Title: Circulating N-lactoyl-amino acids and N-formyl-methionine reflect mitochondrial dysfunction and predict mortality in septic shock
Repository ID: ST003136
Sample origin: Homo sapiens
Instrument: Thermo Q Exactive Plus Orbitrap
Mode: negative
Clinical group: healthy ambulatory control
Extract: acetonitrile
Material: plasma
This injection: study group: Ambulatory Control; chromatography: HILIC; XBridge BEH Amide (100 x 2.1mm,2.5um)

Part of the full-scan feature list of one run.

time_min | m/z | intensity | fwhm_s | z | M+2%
1.91 | 283.109 | 2.9e5 | 12 | 1 | -
1.91 | 171.056 | 9.3e4 | 27 | - | -
1.91 | 175.985 | 6.3e4 | 12 | - | -
1.91 | 213.017 | 5.9e4 | 8 | - | -
1.91 | 134.865 | 4.5e4 | 23 | - | -
1.91 | 199.018 | 4.2e4 | 10 | - | -
1.91 | 392.289 | 4.0e4 | 25 | - | -
1.91 | 94.995 | 3.2e4 | 14 | - | -
1.91 | 193.051 | 3.1e4 | 17 | - | -
1.91 | 196.994 | 3.0e4 | 8 | - | -
1.93 | 115.046 | 5.3e4 | 14 | - | -
1.93 | 183.066 | 4.5e4 | 18 | - | -
1.93 | 175.025 | 4.3e4 | 8 | - | -
1.93 | 133.051 | 4.3e4 | 8 | - | -
1.93 | 464.314 | 3.6e4 | 23 | - | -
1.93 | 116.050 | 3.5e4 | 19 | - | -
1.93 | 638.404 | 3.5e4 | 12 | - | -
1.93 | 83.037 | 3.1e4 | 8 | - | -
1.93 | 313.079 | 2.9e4 | 47 | - | -
1.93 | 88.049 | 2.8e4 | 12 | - | -
1.95 | 168.981 | 6.7e4 | 12 | - | -
1.95 | 482.284 | 4.5e4 | 22 | - | -
1.95 | 191.035 | 3.3e4 | 11 | - | -
1.97 | 197.043 | 1.5e5 | 14 | - | -
1.97 | 391.286 | 1.4e5 | 24 | - | -
1.97 | 610.373 | 9.2e4 | 16 | 1 | -
1.97 | 584.357 | 8.9e4 | 31 | - | -
1.97 | 76.970 | 7.4e4 | 16 | - | -
1.97 | 538.352 | 3.9e4 | 28 | - | -
1.97 | 253.070 | 3.4e4 | 10 | - | -
1.97 | 156.005 | 2.9e4 | 12 | - | -
1.97 | 218.049 | 2.8e4 | 8 | - | -
1.99 | 136.991 | 2.1e5 | 11 | - | -
1.99 | 242.176 | 1.9e5 | 20 | 1 | -
1.99 | 172.958 | 1.3e5 | 14 | - | -
1.99 | 239.093 | 1.1e5 | 13 | - | -
1.99 | 186.077 | 9.0e4 | 18 | - | -
1.99 | 200.129 | 7.3e4 | 13 | - | -
1.99 | 160.040 | 7.1e4 | 16 | - | -
1.99 | 193.087 | 5.6e4 | 19 | - | -
1.99 | 142.087 | 5.0e4 | 22 | - | -
1.99 | 96.970 | 4.3e4 | 13 | - | -
1.99 | 201.113 | 3.4e4 | 22 | - | -
1.99 | 167.071 | 3.3e4 | 32 | - | -
1.99 | 271.094 | 3.1e4 | 7 | - | -
1.99 | 227.129 | 3.0e4 | 10 | - | -
2.01 | 179.035 | 1.7e5 | 19 | - | -
2.01 | 129.031 | 1.6e5 | 12 | - | -
2.01 | 582.341 | 1.0e5 | 18 | - | -
2.01 | 127.076 | 9.3e4 | 19 | - | -
2.01 | 132.997 | 8.6e4 | 16 | - | -
2.01 | 198.114 | 4.8e4 | 33 | - | -
2.01 | 634.373 | 4.7e4 | 13 | - | -
2.01 | 155.033 | 4.2e4 | 11 | - | -
2.01 | 636.388 | 4.0e4 | 13 | - | -
2.01 | 171.066 | 3.9e4 | 18 | - | -
2.01 | 120.057 | 3.5e4 | 35 | - | -
2.01 | 217.145 | 3.4e4 | 16 | - | -
2.01 | 237.077 | 3.4e4 | 23 | - | -
2.01 | 169.098 | 3.0e4 | 10 | - | -
2.01 | 257.176 | 3.0e4 | 24 | - | -
2.01 | 126.020 | 2.8e4 | 28 | - | -
2.03 | 147.045 | 6.5e4 | 20 | - | -
2.03 | 412.985 | 6.4e4 | 6 | - | -
2.05 | 210.104 | 2.4e5 | 19 | 1 | -
2.05 | 410.987 | 5.4e4 | 6 | - | -
2.09 | 885.550 | 1.4e5 | 10 | 1 | 29
2.09 | 127.040 | 1.1e5 | 22 | - | -
2.09 | 169.850 | 7.9e4 | 19 | - | -
2.09 | 176.850 | 7.5e4 | 16 | - | -
2.09 | 167.852 | 5.1e4 | 19 | - | -
2.09 | 220.767 | 3.9e4 | 16 | - | -
2.11 | 117.046 | 1.4e5 | 17 | - | -
2.11 | 224.763 | 6.1e4 | 18 | - | -
2.11 | 301.683 | 5.9e4 | 17 | - | -
2.11 | 289.039 | 5.2e4 | 13 | - | -
2.11 | 207.051 | 4.9e4 | 13 | - | -
2.11 | 857.519 | 4.6e4 | 10 | - | -
2.11 | 248.768 | 4.6e4 | 16 | - | -
2.11 | 101.008 | 3.9e4 | 14 | - | -
2.11 | 622.252 | 3.8e4 | 11 | - | -
2.11 | 220.976 | 3.4e4 | 31 | - | -
2.11 | 859.533 | 3.4e4 | 7 | - | -
2.11 | 194.013 | 3.3e4 | 22 | - | -
2.11 | 415.055 | 3.3e4 | 13 | - | -
2.11 | 250.766 | 2.9e4 | 13 | - | -
2.13 | 180.827 | 4.2e5 | 12 | - | -
2.13 | 184.823 | 3.6e5 | 12 | - | -
2.13 | 115.004 | 2.9e5 | 13 | - | -
2.13 | 160.843 | 2.8e5 | 10 | - | -
2.13 | 337.004 | 2.4e5 | 12 | 1 | 94
2.13 | 268.930 | 1.5e5 | 14 | - | -
2.13 | 602.264 | 1.5e5 | 13 | 1 | -
2.13 | 80.919 | 1.3e5 | 13 | - | -
2.13 | 158.845 | 1.3e5 | 12 | - | -
2.13 | 162.841 | 1.2e5 | 11 | - | -
2.13 | 218.896 | 1.1e5 | 12 | - | -
2.13 | 226.956 | 8.3e4 | 11 | - | -
2.13 | 253.967 | 7.7e4 | 13 | - | -
2.13 | 255.965 | 7.6e4 | 13 | - | -
2.13 | 228.954 | 7.5e4 | 12 | - | -
2.13 | 861.550 | 7.4e4 | 10 | 1 | -
2.13 | 198.799 | 6.9e4 | 12 | - | -
2.13 | 292.028 | 5.3e4 | 11 | - | -
2.13 | 270.125 | 4.9e4 | 23 | - | -
2.13 | 179.868 | 4.8e4 | 11 | - | -
2.13 | 305.679 | 4.4e4 | 16 | - | -
2.13 | 162.920 | 4.2e4 | 16 | - | -
2.13 | 417.052 | 4.0e4 | 16 | - | -
2.13 | 224.963 | 3.8e4 | 7 | - | -
2.13 | 603.289 | 3.6e4 | 10 | - | -
2.13 | 196.801 | 3.5e4 | 11 | - | -
2.13 | 435.085 | 2.9e4 | 16 | - | -
2.13 | 304.680 | 2.8e4 | 7 | - | -
2.15 | 177.870 | 9.3e4 | 11 | - | -
2.15 | 290.030 | 7.3e4 | 10 | - | -
2.15 | 303.681 | 6.8e4 | 17 | - | -
2.15 | 216.898 | 6.0e4 | 13 | - | -
2.15 | 175.872 | 5.1e4 | 10 | - | -
2.15 | 243.765 | 3.7e4 | 13 | - | -
2.15 | 624.248 | 3.4e4 | 11 | - | -
2.15 | 252.088 | 3.3e4 | 19 | - | -
2.15 | 118.911 | 3.0e4 | 14 | - | -
2.15 | 286.740 | 3.0e4 | 17 | - | -
2.17 | 598.252 | 3.0e5 | 13 | 1 | 89
2.17 | 181.842 | 1.7e5 | 17 | - | -
2.17 | 179.844 | 1.6e5 | 17 | - | -
2.17 | 600.268 | 1.3e5 | 13 | - | -
2.17 | 114.986 | 1.2e5 | 16 | - | -
2.17 | 561.207 | 1.0e5 | 12 | 1 | 110
2.17 | 181.928 | 8.0e4 | 12 | - | -
2.17 | 178.847 | 7.7e4 | 17 | - | -
2.17 | 179.930 | 7.0e4 | 12 | - | -
2.17 | 220.894 | 6.7e4 | 10 | - | -
2.17 | 160.922 | 5.4e4 | 14 | - | -
2.17 | 111.045 | 3.7e4 | 43 | - | -
2.17 | 678.158 | 3.3e4 | 10 | - | -
2.17 | 442.054 | 3.0e4 | 14 | - | -
2.19 | 574.252 | 5.8e5 | 14 | 1 | 100
2.19 | 504.309 | 1.2e5 | 25 | 1 | -
2.19 | 222.765 | 8.8e4 | 19 | - | -
2.19 | 833.519 | 4.0e4 | 12 | - | -
2.19 | 200.797 | 3.8e4 | 10 | - | -
2.19 | 569.251 | 3.6e4 | 12 | - | -
2.19 | 835.534 | 3.1e4 | 6 | - | -
2.19 | 375.605 | 2.8e4 | 11 | - | -
2.21 | 561.331 | 7.1e5 | 25 | - | -
2.21 | 563.347 | 3.7e5 | 28 | 1 | -
2.21 | 565.363 | 3.2e5 | 28 | 1 | -
2.21 | 568.362 | 1.8e5 | 31 | - | -
2.21 | 211.134 | 1.5e5 | 22 | - | -
2.21 | 604.281 | 1.4e5 | 14 | 1 | -
2.21 | 270.928 | 1.3e5 | 14 | - | -
2.21 | 626.346 | 1.2e5 | 28 | - | -
2.21 | 602.284 | 1.1e5 | 14 | - | -
2.21 | 147.066 | 9.3e4 | 18 | - | -
2.21 | 190.946 | 6.4e4 | 11 | - | -
2.21 | 232.975 | 4.8e4 | 10 | - | -
2.21 | 587.347 | 4.5e4 | 25 | - | -
2.21 | 230.977 | 3.8e4 | 10 | - | -
2.21 | 551.348 | 2.9e4 | 16 | - | -
2.23 | 189.004 | 6.5e5 | 14 | 1 | -
2.23 | 602.347 | 4.5e5 | 28 | 1 | -
2.23 | 117.019 | 4.1e5 | 14 | - | -
2.23 | 254.623 | 3.0e5 | 19 | 2 | -
2.23 | 604.363 | 2.1e5 | 30 | 1 | 12
2.23 | 161.009 | 2.0e5 | 14 | - | -
2.23 | 211.073 | 1.4e5 | 13 | - | -
2.23 | 539.337 | 8.1e4 | 23 | - | -
2.23 | 506.324 | 7.1e4 | 26 | - | -
2.23 | 585.331 | 7.0e4 | 29 | 1 | -
2.23 | 508.340 | 5.0e4 | 25 | - | -
2.23 | 192.944 | 4.9e4 | 17 | - | -
2.23 | 601.273 | 3.7e4 | 12 | - | -
2.23 | 601.335 | 3.5e4 | 28 | - | -
2.25 | 350.151 | 5.8e4 | 31 | - | -
2.25 | 275.970 | 5.2e4 | 10 | - | -
2.25 | 436.284 | 3.8e4 | 29 | - | -
2.27 | 151.051 | 2.9e5 | 12 | 1 | -
2.27 | 111.020 | 2.2e5 | 13 | - | -
2.27 | 246.966 | 6.4e4 | 7 | - | -
2.27 | 244.968 | 6.0e4 | 8 | - | -
2.27 | 273.972 | 4.8e4 | 8 | - | -
2.27 | 318.017 | 3.4e4 | 6 | - | -
2.29 | 319.005 | 1.1e5 | 7 | - | -
2.29 | 106.044 | 9.2e4 | 17 | - | -
2.29 | 321.003 | 8.8e4 | 7 | - | -
2.29 | 564.331 | 8.4e4 | 28 | - | -
2.29 | 105.038 | 6.4e4 | 19 | - | -
2.29 | 316.019 | 3.8e4 | 5 | - | -
2.29 | 567.349 | 3.0e4 | 13 | - | -
2.29 | 91.056 | 2.9e4 | 16 | - | -
2.31 | 199.134 | 6.9e4 | 20 | - | -
2.31 | 152.012 | 3.5e4 | 13 | - | -
2.31 | 115.015 | 3.2e4 | 19 | - | -
2.33 | 134.895 | 4.8e5 | 7 | - | -
2.33 | 124.040 | 2.8e5 | 18 | 1 | -
2.33 | 136.892 | 1.2e5 | 8 | - | -
2.33 | 135.895 | 5.4e4 | 6 | - | -
2.33 | 435.252 | 3.9e4 | 33 | - | -
2.33 | 78.959 | 3.7e4 | 34 | - | -
2.33 | 162.056 | 3.7e4 | 21 | - | -
2.33 | 139.051 | 3.7e4 | 47 | - | -
2.33 | 183.027 | 3.5e4 | 12 | - | -
2.35 | 556.326 | 4.7e5 | 18 | - | -
2.35 | 167.083 | 3.9e5 | 17 | 1 | -
2.35 | 552.331 | 3.3e5 | 28 | 1 | -
2.35 | 562.334 | 2.1e5 | 26 | - | -
2.35 | 580.325 | 1.8e5 | 16 | - | -
2.35 | 576.331 | 1.3e5 | 24 | 1 | -
2.35 | 229.145 | 1.1e5 | 23 | - | -
2.35 | 409.236 | 8.5e4 | 17 | 1 | -
2.35 | 535.315 | 7.7e4 | 21 | 1 | -
2.35 | 143.046 | 6.3e4 | 11 | - | -
2.35 | 636.350 | 6.3e4 | 14 | - | -
2.35 | 241.108 | 6.1e4 | 16 | - | -
2.35 | 596.358 | 5.8e4 | 13 | - | -
2.35 | 239.079 | 5.5e4 | 12 | - | -
2.35 | 532.298 | 4.7e4 | 12 | - | -
2.35 | 140.072 | 4.7e4 | 18 | - | -
2.35 | 566.384 | 3.8e4 | 10 | - | -
2.35 | 174.044 | 3.4e4 | 22 | - | -
2.35 | 151.007 | 3.1e4 | 14 | - | -
2.35 | 660.350 | 2.9e4 | 12 | - | -
2.35 | 491.240 | 2.9e4 | 12 | - | -
2.37 | 524.278 | 6.4e5 | 16 | 1 | -
2.37 | 480.310 | 5.4e5 | 24 | 1 | 5
2.37 | 194.046 | 3.9e5 | 20 | - | -
2.37 | 540.331 | 3.4e5 | 24 | 1 | -
2.37 | 129.019 | 2.9e5 | 20 | - | -
2.37 | 181.051 | 1.5e5 | 21 | 1 | -
2.37 | 498.263 | 1.4e5 | 17 | - | -
2.37 | 502.296 | 1.3e5 | 19 | 1 | -
2.37 | 526.294 | 1.1e5 | 19 | 1 | -
2.37 | 275.056 | 5.9e4 | 10 | - | -
2.37 | 223.134 | 5.7e4 | 17 | - | -
2.37 | 509.300 | 5.3e4 | 24 | - | -
2.37 | 199.109 | 4.3e4 | 11 | - | -
2.37 | 237.125 | 3.8e4 | 7 | - | -
2.37 | 195.139 | 3.2e4 | 21 | - | -
2.41 | 130.066 | 5.3e5 | 17 | - | -
2.41 | 113.024 | 2.9e5 | 9 | - | -
2.41 | 161.046 | 2.6e5 | 15 | - | -
2.41 | 530.302 | 1.2e5 | 15 | 1 | -
2.41 | 540.365 | 5.3e4 | 23 | 1 | -
2.41 | 277.156 | 5.1e4 | 21 | - | -
2.41 | 150.056 | 3.8e4 | 27 | - | -
2.41 | 279.055 | 3.6e4 | 9 | - | -
2.41 | 431.218 | 3.0e4 | 6 | - | -
2.41 | 241.076 | 2.9e4 | 6 | - | -
2.43 | 181.054 | 4.3e4 | 11 | - | -
2.43 | 499.266 | 4.0e4 | 17 | - | -
2.45 | 71.014 | 1.6e5 | 30 | - | -
2.45 | 260.064 | 7.0e4 | 9 | - | -
2.45 | 146.966 | 3.9e4 | 6 | - | -
2.47 | 598.337 | 3.7e4 | 5 | - | -
2.47 | 306.994 | 3.3e4 | 5 | - | -
2.47 | 165.033 | 3.1e4 | 9 | - | -
2.49 | 526.315 | 3.2e5 | 24 | 1 | -
2.51 | 452.279 | 5.5e5 | 21 | 1 | 5
2.51 | 263.044 | 1.3e5 | 9 | - | -
2.51 | 474.263 | 1.2e5 | 20 | 1 | -
2.51 | 169.123 | 1.0e5 | 27 | - | -
2.51 | 224.057 | 5.7e4 | 6 | - | -
2.51 | 198.992 | 5.5e4 | 19 | - | -
2.51 | 512.269 | 4.5e4 | 11 | - | -
2.51 | 558.281 | 4.3e4 | 9 | - | -
2.51 | 293.034 | 4.2e4 | 17 | - | -
2.51 | 265.041 | 4.1e4 | 9 | - | -
2.51 | 185.013 | 3.8e4 | 14 | - | -
2.53 | 255.631 | 3.3e5 | 25 | 2 | -
2.53 | 90.019 | 2.8e5 | 5 | - | -
2.53 | 145.051 | 2.7e5 | 10 | - | -
2.53 | 236.093 | 2.2e5 | 19 | 1 | -
2.53 | 273.044 | 1.7e5 | 8 | - | -
2.53 | 71.014 | 1.4e5 | 10 | - | -
2.53 | 187.024 | 1.4e5 | 10 | - | -
2.53 | 166.039 | 1.3e5 | 10 | - | -
2.53 | 227.067 | 1.2e5 | 9 | - | -
2.53 | 203.129 | 9.4e4 | 30 | - | -
2.53 | 175.985 | 9.3e4 | 10 | - | -
2.53 | 116.043 | 8.5e4 | 15 | - | -
2.53 | 85.066 | 6.0e4 | 20 | - | -
2.53 | 341.170 | 4.6e4 | 6 | - | -
2.53 | 227.093 | 4.5e4 | 15 | - | -
2.53 | 353.073 | 4.1e4 | 5 | - | -
2.53 | 108.022 | 3.7e4 | 13 | - | -
2.53 | 136.007 | 3.5e4 | 16 | - | -
2.53 | 528.295 | 3.4e4 | 10 | - | -
2.53 | 287.089 | 3.3e4 | 8 | - | -
2.53 | 77.014 | 3.2e4 | 30 | - | -
2.53 | 158.993 | 3.1e4 | 17 | - | -
2.55 | 206.082 | 1.7e5 | 14 | - | -
2.55 | 119.050 | 1.4e5 | 20 | - | -
2.55 | 100.988 | 1.4e5 | 15 | - | -
2.55 | 161.082 | 1.2e5 | 16 | - | -
2.55 | 145.087 | 1.1e5 | 49 | - | -
2.55 | 106.059 | 7.4e4 | 14 | - | -
2.55 | 202.055 | 7.1e4 | 11 | - | -
2.55 | 265.108 | 7.1e4 | 11 | - | -
2.55 | 163.018 | 6.0e4 | 16 | - | -
2.55 | 171.066 | 5.6e4 | 19 | - | -
2.55 | 195.115 | 5.3e4 | 10 | - | -
2.55 | 175.098 | 4.8e4 | 22 | - | -
2.55 | 156.001 | 4.2e4 | 84 | - | -
2.55 | 227.129 | 4.2e4 | 27 | - | -
2.55 | 144.067 | 4.0e4 | 40 | - | -
2.55 | 328.162 | 3.6e4 | 11 | - | -
2.58 | 119.017 | 6.5e5 | 13 | 1 | -
2.58 | 139.007 | 3.8e5 | 13 | - | -
2.58 | 76.970 | 3.6e5 | 10 | - | -
2.58 | 209.046 | 2.5e5 | 13 | 1 | -
2.58 | 99.007 | 2.4e5 | 15 | - | -
2.58 | 196.994 | 2.3e5 | 11 | - | -
2.58 | 170.082 | 2.2e5 | 13 | - | -
2.58 | 176.984 | 2.2e5 | 10 | - | -
2.58 | 154.947 | 2.1e5 | 9 | - | -
2.58 | 403.104 | 1.6e5 | 23 | 1 | -
2.58 | 195.066 | 1.4e5 | 10 | - | -
2.58 | 173.957 | 1.4e5 | 9 | - | -
2.58 | 181.010 | 1.3e5 | 10 | - | -
2.58 | 172.098 | 1.3e5 | 11 | - | -
2.58 | 499.292 | 1.3e5 | 22 | - | -
2.58 | 288.620 | 1.2e5 | 10 | 2 | -
2.58 | 199.098 | 1.2e5 | 13 | - | -
2.58 | 134.973 | 1.1e5 | 10 | - | -
2.58 | 95.980 | 1.1e5 | 11 | - | -
2.58 | 179.038 | 1.1e5 | 54 | - | -
2.58 | 174.955 | 9.5e4 | 10 | - | -
2.58 | 349.168 | 9.3e4 | 11 | 2 | -
2.58 | 254.961 | 8.8e4 | 9 | - | -
2.58 | 232.979 | 8.0e4 | 10 | - | -
2.58 | 246.981 | 7.7e4 | 11 | - | -
2.58 | 96.978 | 7.6e4 | 11 | - | -
2.58 | 450.263 | 7.4e4 | 22 | - | -
2.58 | 247.045 | 7.3e4 | 6 | - | -
2.58 | 158.950 | 7.3e4 | 11 | - | -
2.58 | 115.945 | 7.1e4 | 10 | - | -
2.58 | 201.113 | 6.8e4 | 14 | - | -
2.58 | 169.087 | 6.8e4 | 17 | - | -
2.58 | 149.082 | 6.6e4 | 10 | - | -
2.58 | 166.051 | 6.5e4 | 13 | - | -
2.58 | 159.066 | 6.5e4 | 14 | - | -
2.58 | 161.969 | 6.2e4 | 17 | - | -
2.58 | 265.144 | 5.9e4 | 17 | - | -
2.58 | 295.112 | 5.7e4 | 10 | - | -
2.58 | 283.192 | 5.5e4 | 14 | - | -
2.58 | 185.046 | 5.4e4 | 15 | - | -
2.58 | 121.066 | 5.3e4 | 10 | - | -
2.58 | 199.007 | 5.3e4 | 14 | - | -
2.58 | 166.984 | 5.3e4 | 17 | - | -
2.58 | 497.276 | 5.2e4 | 32 | - | -
2.58 | 198.966 | 5.0e4 | 9 | - | -
2.58 | 97.030 | 4.7e4 | 23 | - | -
2.58 | 156.955 | 4.2e4 | 9 | - | -
2.58 | 213.086 | 4.1e4 | 5 | - | -
2.58 | 269.027 | 4.1e4 | 5 | - | -
2.58 | 223.020 | 3.9e4 | 11 | - | -
2.58 | 253.108 | 3.8e4 | 11 | - | -
2.58 | 184.000 | 3.7e4 | 9 | - | -
2.58 | 471.242 | 3.6e4 | 9 | - | -
2.58 | 297.171 | 3.6e4 | 28 | - | -
2.58 | 120.017 | 3.2e4 | 17 | - | -
2.58 | 245.139 | 3.1e4 | 22 | - | -
2.58 | 220.976 | 3.0e4 | 14 | - | -
2.58 | 112.015 | 2.9e4 | 34 | - | -
2.58 | 262.955 | 2.8e4 | 6 | - | -
2.60 | 127.999 | 7.1e5 | 16 | 1 | -
2.60 | 113.024 | 4.2e5 | 25 | 1 | -
2.60 | 331.176 | 4.1e5 | 14 | 1 | -
2.60 | 192.067 | 2.3e5 | 14 | 1 | -
2.60 | 84.009 | 1.9e5 | 57 | - | -
2.60 | 202.109 | 1.7e5 | 14 | - | -
2.60 | 259.028 | 1.6e5 | 11 | - | -
2.60 | 117.929 | 1.4e5 | 17 | - | -
2.60 | 147.030 | 1.4e5 | 16 | - | -
2.60 | 87.006 | 1.3e5 | 4 | - | -
2.60 | 152.071 | 1.2e5 | 13 | - | -
2.60 | 446.291 | 1.2e5 | 14 | 1 | -
2.60 | 204.971 | 1.0e5 | 20 | - | -
2.60 | 88.004 | 1.0e5 | 13 | - | -
2.60 | 76.012 | 9.8e4 | 10 | - | -
2.60 | 230.103 | 9.4e4 | 15 | - | -
2.60 | 514.284 | 9.1e4 | 18 | 1 | -
2.60 | 112.004 | 7.8e4 | 11 | - | -
2.60 | 285.207 | 7.0e4 | 15 | - | -
2.60 | 189.113 | 6.8e4 | 17 | - | -
2.60 | 179.071 | 6.4e4 | 9 | - | -
2.60 | 473.145 | 6.4e4 | 21 | - | -
2.60 | 187.098 | 5.7e4 | 15 | - | -
2.60 | 87.020 | 5.6e4 | 10 | - | -
2.60 | 197.076 | 5.3e4 | 10 | - | -
2.60 | 200.986 | 5.1e4 | 11 | - | -
2.60 | 220.945 | 5.1e4 | 11 | - | -
2.60 | 245.093 | 5.0e4 | 13 | - | -
2.60 | 182.989 | 5.0e4 | 24 | - | -
2.60 | 164.002 | 4.9e4 | 19 | - | -
2.60 | 114.936 | 4.4e4 | 31 | - | -
2.60 | 389.091 | 4.2e4 | 17 | - | -
2.60 | 270.943 | 3.7e4 | 13 | - | -
